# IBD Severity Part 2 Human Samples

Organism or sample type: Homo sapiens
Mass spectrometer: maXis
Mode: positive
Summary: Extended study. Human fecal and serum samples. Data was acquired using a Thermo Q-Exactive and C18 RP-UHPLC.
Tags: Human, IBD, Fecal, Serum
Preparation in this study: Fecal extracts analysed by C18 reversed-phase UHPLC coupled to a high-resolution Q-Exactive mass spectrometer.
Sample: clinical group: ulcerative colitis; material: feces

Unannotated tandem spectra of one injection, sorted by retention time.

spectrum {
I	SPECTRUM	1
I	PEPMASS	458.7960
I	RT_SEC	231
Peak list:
* 67.0150 807
* 84.0818 505
* 86.0978 1015
* 87.0437 645
* 89.0598 5239
* 102.0682 1027
* 122.0637 420
* 124.0794 1487
* 130.0813 533
* 131.0697 471
* 133.0860 9999
* 134.0876 723
* 136.0732 807
* 144.0769 6015
* 154.0817 471
* 166.0900 4274
* 175.0959 981
* 177.1119 5429
* 178.1169 1144
* 195.0169 443
* 195.1226 449
* 199.1242 651
* 199.1796 2724
* 210.1166 449
* 213.1596 903
* 221.1396 1279
* 227.1765 3039
* 231.1708 1402
* 232.1782 449
* 245.1869 410
* 279.1664 404
* 293.0916 443
* 375.2026 432
* 419.2240 718
* 457.2328 1082
}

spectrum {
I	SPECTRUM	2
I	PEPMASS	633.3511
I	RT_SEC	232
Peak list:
* 89.0596 2057
* 133.0861 2451
* 177.1116 629
* 287.1462 489
* 305.1550 464
* 343.1647 859
* 344.1699 596
* 469.2545 677
* 481.2563 402
* 630.3284 9999
* 630.8323 5358
* 631.3330 2466
* 631.8359 1288
}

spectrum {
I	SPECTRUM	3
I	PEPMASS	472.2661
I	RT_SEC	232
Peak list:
* 133.0869 856
* 144.0756 643
* 166.0876 982
* 177.1104 886
* 297.1878 501
* 344.1703 1954
* 345.1733 1903
* 346.1758 1063
* 385.0956 476
* 429.0846 5096
* 430.0928 774
* 435.1018 2404
* 447.0971 9999
* 448.1024 3021
* 465.1084 866
* 469.2497 6704
* 469.7510 4468
* 470.2463 2293
}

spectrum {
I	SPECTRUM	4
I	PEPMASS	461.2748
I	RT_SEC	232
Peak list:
* 86.0979 679
* 87.0996 794
* 89.0609 6401
* 133.0321 565
* 133.0853 9999
* 134.0892 609
* 135.0979 618
* 144.0765 3840
* 150.0574 777
* 157.1327 547
* 159.0878 618
* 166.0883 2763
* 177.1121 7323
* 180.1014 1068
* 185.1294 1421
* 188.1027 1669
* 199.1818 583
* 213.1571 653
* 221.1383 2136
* 235.1088 742
* 239.1496 565
* 267.1549 635
* 279.1703 1686
* 287.1371 627
* 289.0951 856
* 304.1615 627
* 309.1841 635
* 360.1816 565
* 403.1275 777
* 447.0995 962
* 458.2932 882
* 459.1525 1147
* 459.2831 556
}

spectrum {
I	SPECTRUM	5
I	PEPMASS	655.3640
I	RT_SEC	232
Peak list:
* 87.0441 578
* 89.0602 3114
* 133.0855 5831
* 134.0905 551
* 151.0977 551
* 155.0692 676
* 177.1102 3010
* 199.0967 641
* 217.1080 780
* 221.1338 543
* 239.1500 961
* 243.1228 529
* 261.1317 808
* 316.1450 488
* 327.2033 1811
* 342.1808 474
* 393.2137 1282
* 397.2458 599
* 419.2259 529
* 437.2410 808
* 459.7515 634
* 481.2574 934
* 569.3088 578
* 605.3159 543
* 608.7813 509
* 634.3169 1017
* 641.3148 523
* 641.8164 585
* 644.3633 829
* 644.8535 795
* 645.3647 892
* 652.2571 537
* 652.3425 9999
* 652.8468 8193
* 653.3416 3010
* 653.8414 1840
}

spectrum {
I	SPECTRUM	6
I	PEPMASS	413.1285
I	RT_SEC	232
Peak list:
* 130.0861 9999
* 135.0432 7203
* 183.0721 5764
* 245.1068 5085
* 271.1019 7547
* 275.0326 5932
* 291.0677 4917
* 313.0630 6101
* 313.1153 5254
* 328.0634 5764
}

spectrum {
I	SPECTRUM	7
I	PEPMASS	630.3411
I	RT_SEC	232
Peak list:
* 72.0818 1041
* 87.0437 2841
* 89.0605 4922
* 111.0447 1707
* 120.0793 1239
* 131.0727 994
* 133.0853 9999
* 155.0719 1403
* 175.0995 1134
* 177.1128 3322
* 199.0948 2034
* 217.1042 1964
* 221.1361 1158
* 229.1570 1380
* 243.1219 1415
* 263.1380 1100
* 265.1314 1017
* 276.1672 982
* 287.1480 1859
* 305.1584 1637
* 331.1740 1754
* 349.1858 2234
* 375.2156 1052
* 393.2126 3952
* 394.2162 982
* 401.2128 970
* 419.2256 1368
* 437.2292 2221
* 481.2590 2678
* 525.2871 2362
* 622.3421 3274
* 622.8408 1988
* 628.2656 1017
}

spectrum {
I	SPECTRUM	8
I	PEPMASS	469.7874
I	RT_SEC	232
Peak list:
* 89.0594 679
* 133.0861 698
* 156.0778 520
* 343.1649 1980
* 344.1730 9999
* 345.1772 2008
* 346.1808 539
* 429.0859 1250
* 435.1047 687
* 447.0958 3344
* 448.1043 801
* 468.2502 3925
}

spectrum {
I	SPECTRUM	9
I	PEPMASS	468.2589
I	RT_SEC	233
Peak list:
* 110.0721 650
* 156.0791 673
* 271.1474 413
* 285.1608 1810
* 286.1645 657
* 343.1652 1909
* 344.1732 9999
* 345.1768 2863
* 429.0862 912
* 447.0949 1903
* 448.1002 596
}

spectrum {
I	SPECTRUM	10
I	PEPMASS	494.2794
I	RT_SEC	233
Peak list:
* 89.0600 1667
* 133.0866 3127
* 144.0766 2278
* 166.0893 2144
* 177.1110 1732
* 188.1044 1295
* 491.2615 9999
* 491.7618 7118
* 492.2625 3969
}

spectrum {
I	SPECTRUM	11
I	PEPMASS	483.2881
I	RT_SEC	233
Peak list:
* 89.0596 6713
* 90.0649 407
* 122.0647 681
* 133.0857 9999
* 134.0911 464
* 135.1030 513
* 144.0769 5610
* 166.0904 3161
* 177.1123 5966
* 178.1148 784
* 188.1035 1267
* 210.1170 1157
* 221.1373 1538
* 243.1190 674
* 265.1636 641
* 283.1743 431
* 309.1934 630
* 311.0763 428
* 328.1657 555
* 358.1889 831
}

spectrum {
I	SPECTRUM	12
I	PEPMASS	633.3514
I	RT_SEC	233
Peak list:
* 87.0439 1330
* 89.0594 5692
* 120.0814 465
* 122.0653 481
* 131.0683 534
* 133.0862 8689
* 137.0585 525
* 155.0710 1233
* 175.0962 537
* 177.1124 4569
* 195.1266 1019
* 199.0963 1645
* 221.1416 1119
* 228.1285 449
* 239.1505 2526
* 243.1225 760
* 272.1524 545
* 283.1756 974
* 287.1445 1455
* 311.0850 1257
* 316.1808 453
* 327.1982 732
* 328.2094 481
* 331.1741 1321
* 349.1817 537
* 371.2292 784
* 375.2061 986
* 393.2122 453
* 419.2266 715
* 437.2346 570
* 447.0962 1075
* 448.1018 497
* 463.2532 634
* 630.3291 9999
* 630.8347 6507
* 631.3340 3918
}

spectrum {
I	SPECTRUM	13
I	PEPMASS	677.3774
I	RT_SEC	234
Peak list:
* 73.0275 620
* 87.0434 469
* 89.0603 1584
* 133.0861 4040
* 177.1139 1512
* 195.1249 627
* 217.1081 482
* 221.1387 812
* 261.1333 878
* 262.1358 792
* 283.1707 634
* 305.1577 772
* 311.0904 726
* 333.0625 1425
* 334.0623 812
* 341.1868 508
* 342.2008 825
* 349.1791 924
* 357.1472 686
* 371.2321 620
* 393.2117 878
* 415.2593 482
* 437.2282 541
* 449.2071 706
* 481.2578 686
* 547.2679 554
* 569.3085 640
* 630.2882 587
* 656.3165 601
* 658.2349 508
* 674.2407 660
* 674.3561 6918
* 674.8545 9999
* 675.2281 581
* 675.3619 2290
* 675.8494 1967
}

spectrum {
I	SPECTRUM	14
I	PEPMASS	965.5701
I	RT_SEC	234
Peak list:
* 131.0684 5658
* 177.1075 5904
* 224.0798 4836
* 311.0811 9999
* 312.0829 5575
* 333.0614 5492
* 334.0600 5083
* 343.1669 5658
* 347.1067 5492
* 355.0432 7870
* 409.2237 5412
* 659.1030 5738
* 961.6005 6805
* 963.3076 4753
}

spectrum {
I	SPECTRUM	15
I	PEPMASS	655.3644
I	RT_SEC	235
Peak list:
* 87.0438 461
* 89.0594 1743
* 133.0862 2862
* 177.1119 1336
* 287.1494 503
* 305.1562 509
* 371.2288 439
* 419.2271 484
* 437.2350 421
* 644.8574 444
* 652.3424 9999
* 652.8473 7144
* 653.3483 2849
* 653.8429 767
}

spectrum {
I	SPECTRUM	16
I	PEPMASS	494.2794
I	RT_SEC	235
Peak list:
* 80.0527 1055
* 89.0602 3607
* 102.0681 1799
* 133.0870 3375
* 137.0614 764
* 144.0759 1142
* 166.0896 958
* 213.1599 1403
* 221.1364 996
* 279.1669 1190
* 377.1499 784
* 479.2393 890
* 491.2599 9999
* 491.7630 5310
* 492.2637 2119
}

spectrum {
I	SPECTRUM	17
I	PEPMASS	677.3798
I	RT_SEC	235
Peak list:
* 87.0456 588
* 89.0595 3630
* 111.0421 841
* 133.0853 6802
* 151.0966 562
* 155.0709 1119
* 157.0850 557
* 175.0977 1119
* 177.1132 4110
* 178.1167 459
* 195.1209 1052
* 199.0981 505
* 221.1404 670
* 229.1518 485
* 239.1487 810
* 261.1314 706
* 283.1431 485
* 283.1745 2058
* 287.1507 784
* 327.2005 1295
* 331.1747 1480
* 341.1439 779
* 349.1836 768
* 371.2265 1052
* 375.2073 908
* 419.2262 635
* 437.2384 1006
* 504.2985 521
* 508.2909 531
* 666.3779 1759
* 666.8766 753
* 674.3574 9999
* 674.8582 7875
* 675.3003 1026
* 675.3583 5009
* 675.8595 474
}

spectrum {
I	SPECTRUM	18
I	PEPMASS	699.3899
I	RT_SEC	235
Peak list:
* 86.0961 409
* 89.0604 842
* 133.0874 1762
* 159.0914 427
* 177.1127 3254
* 215.1346 481
* 221.1359 565
* 243.1126 457
* 258.1057 433
* 261.1391 451
* 291.1673 415
* 308.9807 409
* 311.0852 1401
* 333.0590 686
* 341.1568 697
* 393.2090 740
* 394.2110 493
* 415.2570 553
* 437.2358 433
* 481.2601 511
* 525.2946 547
* 528.2297 619
* 534.1226 433
* 538.0790 427
* 549.6852 433
* 569.3096 457
* 644.0154 800
* 683.0341 559
* 692.7940 517
* 696.3715 9999
* 696.8673 6490
* 697.3709 3439
* 697.6100 409
* 697.8740 1215
}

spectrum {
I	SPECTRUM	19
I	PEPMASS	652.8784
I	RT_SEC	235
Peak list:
* 86.0959 770
* 87.0451 702
* 89.0601 6907
* 95.0510 662
* 111.0453 747
* 133.0854 9999
* 137.0613 832
* 155.0704 1376
* 157.0981 555
* 173.0781 883
* 177.1117 4196
* 195.1256 968
* 199.0962 634
* 217.1051 1285
* 239.1458 883
* 243.1238 1138
* 265.1604 549
* 287.1487 1081
* 303.1703 1143
* 305.1578 787
* 311.0789 1064
* 313.1655 572
* 327.1982 951
* 331.1731 747
* 341.1511 1523
* 349.1838 572
* 375.2044 1200
* 393.2105 1030
* 437.2349 1229
* 481.2616 713
* 525.2928 544
* 644.3594 1415
* 644.8688 872
* 650.2768 577
* 650.3220 549
* 651.3398 549
}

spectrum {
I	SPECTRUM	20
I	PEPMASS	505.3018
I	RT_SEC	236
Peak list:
* 87.0434 484
* 89.0597 6113
* 102.0683 577
* 122.0630 607
* 131.0692 499
* 133.0859 9999
* 134.0876 627
* 144.0771 5527
* 155.0995 480
* 166.0896 3957
* 177.1118 6542
* 178.1149 526
* 188.1031 1531
* 199.0948 599
* 210.1158 1211
* 221.1401 1911
* 232.1273 614
* 254.1441 469
* 265.1632 898
* 283.1745 441
* 331.1724 437
* 393.2100 502
* 479.2429 420
}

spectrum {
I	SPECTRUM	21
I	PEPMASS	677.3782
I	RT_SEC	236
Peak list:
* 89.0598 1974
* 131.0708 440
* 133.0862 3715
* 134.0897 472
* 177.1126 1243
* 305.1551 447
* 349.1850 474
* 393.2102 521
* 437.2405 516
* 674.3553 9999
* 674.8598 5482
* 675.3570 2200
* 675.8622 679
}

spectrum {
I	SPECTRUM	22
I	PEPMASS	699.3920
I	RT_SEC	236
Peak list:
* 87.0432 1204
* 89.0595 5787
* 133.0854 8496
* 137.0565 1184
* 175.0984 1023
* 177.1115 5316
* 178.1155 913
* 221.1369 1655
* 229.1571 1425
* 230.1598 1244
* 239.1447 963
* 243.1227 1324
* 283.1754 1655
* 287.1460 2046
* 303.1710 1074
* 327.2000 1936
* 331.1753 913
* 349.1830 1675
* 371.2259 1204
* 375.2014 843
* 415.2463 1184
* 419.2231 1706
* 459.2792 1525
* 463.2472 1013
* 525.2831 973
* 622.0363 1063
* 634.9149 893
* 644.0134 873
* 678.3550 1374
* 679.3691 843
* 689.3962 993
* 696.1981 1003
* 696.3688 9999
* 696.8687 7694
* 697.3735 4815
* 697.8773 1635
}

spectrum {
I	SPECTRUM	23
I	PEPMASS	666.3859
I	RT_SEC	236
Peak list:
* 87.0445 499
* 89.0592 6640
* 99.0434 698
* 133.0854 9999
* 134.0915 775
* 177.1118 4128
* 199.0960 2005
* 217.1057 1211
* 221.1345 605
* 239.1252 552
* 239.1557 528
* 243.1234 1003
* 244.1284 523
* 261.1318 3003
* 287.1501 1172
* 305.1286 489
* 305.1563 3252
* 309.1615 518
* 331.1732 920
* 349.1821 3303
* 350.1895 804
* 393.2076 2446
* 394.2187 615
* 419.2265 552
* 437.2347 2658
* 438.2361 683
* 477.2275 504
* 481.2591 2668
* 503.2500 581
* 507.2799 867
* 516.2929 610
* 525.2912 2131
* 569.3238 746
* 570.3100 572
* 653.3218 538
* 655.8817 552
}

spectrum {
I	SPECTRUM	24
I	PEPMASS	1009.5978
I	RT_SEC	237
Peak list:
* 133.0861 9999
* 155.0696 5175
* 203.1064 5087
* 215.1420 9489
* 303.1684 5861
* 309.1787 5861
* 567.2256 5778
* 677.3405 5518
* 754.8839 5000
* 888.8682 5518
* 1006.6415 4916
}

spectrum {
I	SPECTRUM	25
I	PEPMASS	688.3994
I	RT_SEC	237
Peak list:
* 89.0597 2021
* 133.0861 4326
* 155.0605 425
* 164.0774 597
* 177.1134 1518
* 208.1014 479
* 217.1021 804
* 287.1494 632
* 303.1726 567
* 305.1538 1064
* 309.1610 461
* 349.1820 1726
* 353.1906 532
* 389.2111 443
* 393.2084 1300
* 415.2094 479
* 420.2197 502
* 437.1866 408
* 437.2324 603
* 481.2610 1608
* 525.2924 828
* 526.2877 514
* 547.2928 414
* 569.3149 526
* 570.3200 455
* 586.6484 437
* 655.3477 703
* 655.8658 597
* 663.3209 1223
* 669.2485 449
* 677.3652 467
* 685.2952 449
* 685.3970 9999
* 685.8405 1229
* 686.2042 768
* 686.4059 4138
}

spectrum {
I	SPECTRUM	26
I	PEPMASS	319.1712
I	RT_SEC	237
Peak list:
* 68.0261 522
* 70.0647 540
* 106.0674 1288
* 108.0806 1586
* 120.0792 964
* 122.0960 666
* 126.0871 810
* 134.0616 1495
* 136.0767 1567
* 137.0810 594
* 148.0749 9999
* 149.0844 1045
* 163.0806 784
* 166.0867 4694
* 168.1039 658
* 169.0735 522
* 176.0723 946
* 178.0873 748
* 185.1023 586
* 187.0305 622
* 194.0813 3288
* 195.0853 1108
* 229.1284 576
* 243.1136 514
* 255.1214 738
* 269.0644 640
}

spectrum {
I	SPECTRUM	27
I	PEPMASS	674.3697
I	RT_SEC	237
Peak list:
* 87.0433 1651
* 89.0599 3990
* 95.0498 906
* 133.0860 9999
* 144.0802 997
* 153.0571 1032
* 175.1032 963
* 177.1130 5091
* 217.1053 1571
* 218.1078 1078
* 243.1245 1032
* 261.1274 1433
* 283.1728 1135
* 287.1513 2328
* 305.1541 2144
* 319.1627 1055
* 327.1989 1949
* 331.1776 1135
* 332.1888 1043
* 349.1812 3279
* 371.2237 1330
* 375.2094 906
* 393.2070 2316
* 419.2222 1456
* 437.2328 4116
* 459.2733 1353
* 463.2516 2098
* 481.2695 2087
* 525.2893 1789
* 556.1384 940
* 652.3629 940
* 666.3657 2843
* 666.8706 1181
* 671.2357 986
* 672.2947 1158
* 672.3874 917
}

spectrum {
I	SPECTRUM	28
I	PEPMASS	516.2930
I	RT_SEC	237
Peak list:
* 89.0594 6928
* 124.0801 1840
* 133.0873 7156
* 144.0767 4125
* 166.0880 5129
* 177.1131 2812
* 221.1388 2317
* 274.1233 1634
* 513.2732 9999
* 513.7733 5200
* 514.2772 3877
}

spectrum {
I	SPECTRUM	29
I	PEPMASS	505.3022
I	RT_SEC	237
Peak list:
* 70.0659 796
* 89.0594 9125
* 124.0797 1282
* 133.0861 9999
* 134.0898 1407
* 144.0773 7319
* 155.0984 1748
* 166.0899 8525
* 177.1107 8261
* 180.1000 1592
* 188.1010 1786
* 202.0638 1078
* 210.1169 874
* 221.1400 2903
* 222.1369 825
* 232.1282 835
* 245.1312 874
* 254.1411 874
* 258.1293 815
* 265.1679 942
* 277.0916 922
* 283.1724 1155
* 309.1952 1203
* 327.2026 1175
* 419.2163 854
* 445.1730 903
* 459.9071 1039
* 471.8816 990
* 479.2335 1165
* 503.2634 2883
* 503.6021 2717
}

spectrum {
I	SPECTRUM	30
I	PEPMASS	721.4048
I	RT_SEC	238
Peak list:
* 86.0937 860
* 87.0432 837
* 89.0606 2631
* 133.0856 5308
* 175.0947 593
* 177.1122 3492
* 195.1215 761
* 205.1021 647
* 219.1250 715
* 221.1386 1141
* 265.1635 1278
* 283.1713 784
* 287.1459 745
* 303.1654 707
* 304.1736 563
* 332.1759 669
* 349.1835 898
* 371.2236 844
* 377.1463 601
* 393.2078 624
* 419.2229 784
* 437.2269 829
* 472.2097 692
* 481.2634 745
* 507.2717 662
* 566.9251 540
* 569.3021 814
* 700.3593 517
* 703.3442 586
* 710.3950 1202
* 710.8911 814
* 718.3787 9999
* 718.8849 8047
* 719.3106 1019
* 719.3744 4761
* 719.8802 997
}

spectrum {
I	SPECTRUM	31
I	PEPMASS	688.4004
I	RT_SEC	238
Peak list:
* 89.0596 5434
* 113.0587 641
* 133.0855 9999
* 134.0899 661
* 137.0597 1098
* 155.0693 823
* 177.1102 2461
* 195.1230 859
* 199.0957 1052
* 217.1064 936
* 221.1393 834
* 243.1181 1520
* 245.1364 524
* 261.1325 1611
* 283.1438 875
* 287.1490 1409
* 305.1548 2649
* 331.1750 503
* 349.1849 2135
* 371.1695 681
* 375.1979 585
* 393.2073 1256
* 419.2284 544
* 437.2345 2038
* 438.2483 716
* 457.2635 488
* 481.2660 2491
* 482.2576 529
* 507.2705 488
* 525.2940 671
* 526.2937 707
* 609.3099 997
* 655.3557 498
* 685.3969 9325
* 686.3992 2496
* 688.3918 1733
}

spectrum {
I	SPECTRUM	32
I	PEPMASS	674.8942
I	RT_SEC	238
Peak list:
* 87.0440 867
* 89.0600 5766
* 111.0423 1333
* 113.0593 628
* 131.0693 1211
* 133.0862 9999
* 134.0887 672
* 137.0582 806
* 155.0716 695
* 175.0984 644
* 177.1123 6196
* 195.1241 1544
* 199.0996 817
* 219.1180 978
* 221.1373 878
* 228.1288 622
* 239.1559 539
* 243.1227 956
* 272.1561 617
* 283.1769 1844
* 287.1479 1333
* 305.1526 716
* 309.1945 539
* 313.1512 500
* 327.2032 1311
* 331.1772 878
* 332.1709 511
* 346.1510 511
* 371.2294 1011
* 375.2012 1394
* 415.2579 1250
* 419.2285 655
* 430.1829 511
* 463.2581 711
* 666.3686 711
* 672.1793 727
}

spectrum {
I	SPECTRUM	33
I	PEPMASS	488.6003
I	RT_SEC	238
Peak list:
* 70.0652 1930
* 86.0962 2163
* 89.0622 948
* 95.0501 1431
* 120.0806 1946
* 133.0886 2179
* 185.1634 3194
* 217.1331 2013
* 229.1145 1015
* 229.1564 3095
* 233.1633 1547
* 245.1330 965
* 245.1846 1530
* 247.7930 1115
* 261.1370 1098
* 279.1686 2878
* 287.1446 1031
* 327.2057 1048
* 345.1452 2662
* 349.1499 1431
* 350.6878 965
* 361.1329 1098
* 375.2072 1198
* 379.0370 998
* 393.2091 1448
* 470.3145 998
* 474.3588 9999
* 475.3643 1946
* 482.2692 1031
* 486.2334 982
* 486.2725 982
* 486.5847 7371
* 486.9163 4791
}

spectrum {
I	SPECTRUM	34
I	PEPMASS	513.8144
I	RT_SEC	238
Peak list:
* 73.0283 834
* 80.0543 2341
* 86.0962 867
* 87.0432 563
* 89.0594 5522
* 90.0641 479
* 102.0672 3530
* 124.0809 4387
* 131.0707 981
* 132.0792 424
* 133.0855 9999
* 146.0934 1266
* 155.0990 2224
* 166.0897 787
* 168.1059 516
* 177.1126 3859
* 199.1265 545
* 221.1387 944
* 229.1552 2198
* 303.1721 421
* 373.1688 413
* 488.5865 695
* 488.9207 402
}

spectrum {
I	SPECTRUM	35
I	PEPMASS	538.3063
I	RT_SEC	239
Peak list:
* 89.0594 2250
* 133.0869 2531
* 144.0765 1886
* 166.0900 2411
* 177.1123 2089
* 535.2876 9999
* 535.7881 5125
* 536.2874 2549
}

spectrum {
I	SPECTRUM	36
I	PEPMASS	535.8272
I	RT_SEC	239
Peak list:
* 87.0428 849
* 89.0608 4573
* 133.0862 9999
* 143.1198 924
* 144.0772 6471
* 166.0916 6262
* 177.1115 3623
* 188.1016 4528
* 210.1188 1792
* 221.1372 1859
* 232.1312 2018
* 265.1693 2008
* 303.1633 1122
* 437.2365 849
* 488.5910 1735
* 515.2749 1273
* 523.2703 924
* 527.3008 953
* 533.2286 1028
* 533.2819 1066
* 534.2640 2236
}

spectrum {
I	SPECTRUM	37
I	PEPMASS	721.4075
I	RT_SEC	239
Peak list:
* 87.0443 1128
* 89.0598 3000
* 117.0915 931
* 131.0715 673
* 133.0860 7245
* 155.0695 712
* 156.0745 697
* 177.1118 3930
* 221.1388 1887
* 239.1487 924
* 261.1307 626
* 283.1754 1668
* 287.1483 838
* 303.1737 822
* 305.1514 807
* 320.6848 681
* 327.1998 1918
* 371.2226 1065
* 375.2002 1292
* 393.2056 736
* 415.2525 1214
* 419.2308 971
* 459.2732 689
* 472.2027 1315
* 551.3114 665
* 569.3144 611
* 586.8975 665
* 700.3759 611
* 710.3674 798
* 710.4109 1338
* 710.8979 1206
* 711.4240 705
* 718.3797 9999
* 718.8823 9286
* 719.3850 5379
* 719.8948 1573
}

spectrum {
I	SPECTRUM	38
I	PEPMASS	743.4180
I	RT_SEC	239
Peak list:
* 87.0435 1030
* 89.0599 1963
* 90.0613 765
* 133.0863 5574
* 175.0938 932
* 177.1106 1059
* 239.1523 687
* 257.1130 726
* 265.1630 1040
* 303.1688 1226
* 305.1618 746
* 309.1838 873
* 315.2179 687
* 320.1365 726
* 327.2033 667
* 345.1444 609
* 349.1831 824
* 393.2142 883
* 437.2382 991
* 438.7115 579
* 481.2538 1158
* 526.2876 599
* 528.7231 618
* 610.1839 589
* 679.7495 628
* 692.7577 628
* 697.3698 707
* 729.7615 716
* 732.4200 854
* 732.9050 599
* 740.2979 893
* 740.3987 9999
* 740.8958 7174
* 741.2538 1070
* 741.3962 3788
* 741.9166 647
}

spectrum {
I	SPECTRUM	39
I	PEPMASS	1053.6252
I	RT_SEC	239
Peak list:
* 155.0712 9571
* 293.1881 9999
* 1049.6732 6414
}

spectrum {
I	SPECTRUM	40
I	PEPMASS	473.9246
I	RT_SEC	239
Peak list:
* 86.0968 1046
* 89.0584 946
* 105.0695 819
* 133.0855 1537
* 166.0870 1500
* 173.0820 946
* 177.1129 1173
* 180.0990 1185
* 199.1797 4702
* 217.1039 807
* 227.1775 5005
* 245.1845 782
* 274.1061 769
* 278.1336 958
* 283.1764 794
* 322.1507 832
* 328.1163 2218
* 332.1545 807
* 333.1500 958
* 344.1724 933
* 346.1305 9999
* 347.1314 2433
* 348.1309 1097
* 349.1816 1160
* 350.1223 971
* 365.1511 958
* 393.2148 882
* 399.1690 807
* 404.0659 933
* 437.2335 1852
* 455.1433 870
* 471.1686 794
* 471.2505 920
* 471.9050 4398
* 472.1956 882
* 472.2525 4462
}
